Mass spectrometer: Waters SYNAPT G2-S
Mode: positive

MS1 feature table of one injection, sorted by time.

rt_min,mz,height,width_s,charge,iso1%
1.75,177.124,1.2e2,4,-,-
1.77,149.017,1.7e2,10,-,-
1.78,92.960,2.0e2,9,-,-
1.78,140.998,1.6e2,20,-,-
1.78,317.052,1.2e2,13,-,-
1.79,246.860,2.1e2,13,-,-
1.79,184.883,1.7e2,8,-,-
1.79,284.297,1.6e2,4,-,-
1.79,199.176,1.4e2,4,-,-
1.79,218.926,1.0e2,4,-,-
1.79,111.962,3.7e2,3,-,-
1.79,301.078,3.4e2,12,-,-
1.79,86.946,1.5e2,12,-,-
1.79,177.944,1.5e2,15,-,-
1.79,202.892,1.2e2,15,-,-
1.79,112.966,1.1e2,3,-,-
1.80,104.002,4.0e2,6,-,-
1.80,250.952,1.3e2,6,-,-
1.80,92.993,1.0e2,9,-,-
1.80,96.966,9.6e1,4,-,-
1.82,236.939,1.5e2,5,-,-
1.82,127.949,1.1e2,4,-,-
1.82,312.329,9.7e1,10,-,-
1.83,100.925,2.2e2,4,-,-
1.83,179.912,1.6e2,14,-,-
1.85,124.967,1.1e2,5,-,-
1.85,138.956,9.2e1,7,-,-
1.85,130.002,2.4e2,4,-,-
1.85,94.958,1.9e2,6,-,-
1.85,173.075,1.9e2,6,-,-
1.85,187.123,1.7e2,4,-,-
1.87,192.157,3.1e2,5,-,-
1.87,138.986,2.8e2,3,-,-
1.87,223.905,1.4e2,9,-,-
1.87,140.961,3.2e2,6,-,-
1.87,195.116,8.5e1,5,-,-
1.88,127.973,3.6e2,3,-,-
1.88,111.962,3.3e2,3,-,-
1.88,154.972,1.2e2,6,-,-
1.88,189.937,9.7e1,5,-,-
1.88,279.866,9.5e1,3,-,-
1.88,149.018,2.7e2,5,-,-
1.88,429.248,2.0e2,4,-,-
1.88,138.967,1.8e2,11,-,-
1.89,192.945,2.5e2,4,-,-
1.89,166.954,2.1e2,5,-,-
1.89,413.273,1.7e2,5,-,-
1.89,109.963,1.6e2,5,-,-
1.89,168.949,1.4e2,8,-,-
1.89,150.910,1.2e2,9,-,-
1.93,124.951,1.7e2,10,-,-
1.93,177.121,1.1e2,7,-,-
1.94,184.989,2.5e2,10,-,-
1.94,105.027,1.3e2,6,-,-
1.94,78.978,9.6e1,7,-,-
1.95,172.130,1.8e2,3,-,-
1.95,162.935,1.5e2,4,-,-
1.95,214.141,1.3e2,7,-,-
1.95,219.056,1.1e2,5,-,-
1.95,138.959,1.0e2,9,-,-
1.95,174.147,2.1e2,1,-,-
1.95,181.105,1.8e2,13,-,-
1.95,139.962,1.1e2,6,-,-
1.95,200.142,2.9e2,2,-,-
1.95,114.964,2.1e2,8,-,-
1.95,136.070,1.0e2,2,-,-
1.96,279.866,1.5e2,3,-,-
1.96,127.950,1.4e2,20,-,-
1.96,114.978,1.4e2,8,-,-
1.96,93.968,1.2e2,11,-,-
1.96,179.103,9.0e1,2,-,-
1.96,114.960,2.7e2,4,-,-
1.96,142.960,2.5e2,7,-,-
1.96,126.966,2.3e2,4,-,-
1.96,194.948,1.7e2,4,-,-
1.96,281.102,1.7e2,9,-,-
1.96,309.940,1.6e2,7,-,-
1.96,229.139,1.5e2,9,-,-
1.96,176.980,1.4e2,32,-,-
1.98,192.938,2.8e2,4,-,-
1.98,172.970,1.3e2,9,-,-
1.98,192.156,3.6e2,9,-,-
1.98,209.924,2.9e2,11,-,-
1.98,219.936,2.1e2,3,-,-
1.98,96.966,1.5e2,4,-,-
1.98,135.075,1.4e2,4,-,-
1.98,218.931,1.3e2,9,-,-
1.98,122.053,9.5e1,9,-,-
2.01,214.915,2.5e2,15,-,-
2.01,86.012,1.0e2,5,-,-
2.02,200.147,1.6e2,3,-,-
2.02,150.909,1.6e2,6,-,-
2.02,112.963,1.1e2,4,-,-
2.02,307.864,1.0e2,4,-,-
2.04,194.114,3.4e2,6,-,-
2.04,279.863,1.9e2,4,-,-
2.04,170.924,9.4e1,3,-,-
2.04,134.936,3.0e2,31,-,-
2.04,413.271,1.4e2,2,-,-
2.04,193.916,1.3e2,4,-,-
2.04,70.935,1.2e2,12,-,-
2.04,217.103,1.1e2,4,-,-
2.04,130.962,1.1e2,6,-,-
2.04,182.024,9.7e1,7,-,-
2.05,126.981,1.9e2,5,-,-
2.05,138.966,1.9e2,3,-,-
2.05,140.063,1.8e2,3,-,-
2.05,174.146,1.3e2,4,-,-
2.06,181.929,2.1e2,9,-,-
2.06,98.966,1.9e2,8,-,-
2.06,177.123,1.7e2,4,-,-
2.08,136.925,1.8e2,3,-,-
2.08,100.925,1.8e2,12,-,-
2.08,78.978,1.5e2,5,-,-
2.08,223.906,1.2e2,14,-,-
2.08,272.880,1.1e2,6,-,-
2.08,280.873,1.0e2,3,-,-
2.08,200.142,2.8e2,6,-,-
2.08,162.933,2.2e2,7,-,-
2.08,157.998,1.5e2,6,-,-
2.08,177.943,1.0e2,4,-,-
2.09,101.958,1.1e2,11,-,-
2.09,98.980,9.7e1,10,-,-
2.09,86.946,9.7e1,3,-,-
2.10,127.974,3.8e2,6,-,-
2.10,173.073,2.1e2,8,-,-
2.10,166.953,2.0e2,6,-,-
2.10,241.882,1.8e2,9,-,-
2.10,93.007,1.7e2,5,-,-
2.10,218.927,1.2e2,14,-,-
2.10,284.236,1.2e2,4,-,-
2.10,93.967,1.1e2,6,-,-
2.10,187.123,9.9e1,5,-,-
2.11,102.006,2.8e2,4,-,-
2.11,178.906,1.3e2,5,-,-
2.11,179.060,1.1e2,5,-,-
2.11,258.886,1.1e2,6,-,-
2.14,182.958,3.1e2,8,-,-
2.14,219.055,1.4e2,9,-,-
2.15,191.142,2.7e2,6,-,-
2.15,120.005,1.5e2,8,-,-
2.15,184.986,9.5e1,5,-,-
2.15,124.950,8.6e1,7,-,-
2.15,134.937,3.8e2,8,-,-
2.15,429.247,2.4e2,4,-,-
2.15,145.030,1.6e2,5,-,-
2.15,172.972,1.3e2,6,-,-
2.16,172.131,1.5e2,4,-,-
2.16,201.885,1.4e2,8,-,-
2.17,192.939,1.7e2,3,-,-
2.17,131.077,9.3e1,3,-,-
2.17,184.990,3.7e2,2,-,-
2.17,219.934,1.8e2,8,-,-
2.18,192.143,1.7e2,7,-,-
2.18,247.890,9.3e1,3,-,-
2.18,179.102,8.5e1,7,-,-
2.19,139.982,3.1e2,8,-,-
2.19,104.002,2.8e2,3,-,-
2.19,281.097,1.2e2,4,-,-
2.19,137.959,3.1e2,2,-,-
2.19,118.080,1.8e2,9,-,-
2.19,192.934,1.0e2,4,-,-
2.20,183.108,2.8e2,3,-,-
2.20,151.917,2.1e2,11,-,-
2.20,413.276,1.8e2,5,-,-
2.20,222.957,1.3e2,9,-,-
2.20,161.091,1.2e2,5,-,-
2.21,116.969,2.5e2,3,-,-
2.21,176.982,1.8e2,7,-,-
2.21,94.959,1.8e2,9,-,-
2.21,284.238,1.6e2,6,-,-
2.21,126.981,1.4e2,4,-,-
2.21,236.936,1.1e2,9,-,-
2.21,172.090,8.4e1,2,-,-
2.21,166.955,2.1e2,4,-,-
2.21,91.048,1.5e2,8,-,-
2.21,217.856,9.4e1,4,-,-
2.22,192.944,1.7e2,2,-,-
2.22,199.178,1.6e2,9,-,-
2.22,93.968,1.2e2,5,-,-
2.22,281.053,9.5e1,4,-,-
2.23,195.909,3.5e2,2,-,-
2.23,230.888,3.4e2,5,-,-
2.23,200.144,2.3e2,4,-,-
2.23,214.139,1.5e2,3,-,-
2.23,145.029,1.5e2,2,-,-
2.23,229.140,1.4e2,10,-,-
2.23,109.962,1.1e2,5,-,-
2.23,73.931,1.0e2,2,-,-
2.24,149.018,2.8e2,2,-,-
2.24,207.983,2.1e2,3,-,-
2.24,195.999,1.3e2,3,-,-
2.24,86.010,1.3e2,3,-,-
2.24,114.978,1.2e2,2,-,-
2.24,111.962,2.5e2,5,-,-
2.24,139.958,2.2e2,5,-,-
2.24,156.958,1.3e2,6,-,-
2.24,131.077,1.0e2,4,-,-
2.24,302.080,8.7e1,5,-,-
2.25,219.934,2.1e2,2,-,-
